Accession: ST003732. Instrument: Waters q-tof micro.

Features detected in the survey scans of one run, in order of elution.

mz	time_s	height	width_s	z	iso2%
301.146	256	1.0e3	1	-	-
626.447	256	6.2e2	3	-	-
497.396	256	4.6e2	1	-	-
570.474	256	4.5e2	3	-	-
84.959	257	5.6e2	2	-	-
556.445	257	5.3e2	2	-	-
614.488	257	4.8e2	3	-	-
608.474	257	9.5e2	2	-	-
239.148	257	6.7e2	1	-	-
283.169	257	4.5e2	2	-	-
644.492	257	7.6e2	2	-	-
666.611	257	6.2e2	1	-	-
610.485	257	5.3e2	2	-	-
181.033	257	4.6e2	7	-	-
644.499	257	5.9e2	4	-	-
586.431	258	1.1e3	3	-	-
393.301	258	8.4e2	2	-	-
279.092	258	5.1e2	1	-	-
125.987	258	4.9e2	3	-	-
135.084	258	4.6e2	5	-	-
167.154	258	1.1e3	5	-	-
393.297	258	7.1e2	11	-	-
151.095	258	4.9e2	5	-	-
609.482	259	6.6e2	4	-	-
508.579	259	8.2e2	2	-	-
195.122	259	7.3e2	3	-	-
626.459	259	7.1e2	1	-	-
133.069	259	5.5e2	2	-	-
128.954	259	4.8e2	3	-	-
100.112	259	6.6e2	5	-	-
643.610	259	6.1e2	2	-	-
568.485	259	1.1e3	3	-	-
758.566	259	1.0e3	2	1	-
626.449	259	9.4e2	2	-	-
624.467	259	8.4e2	4	-	-
569.494	259	6.8e2	3	-	-
146.980	259	5.4e2	2	-	-
526.425	259	4.7e2	5	-	-
610.475	260	6.9e2	3	-	-
139.125	260	5.6e2	3	-	-
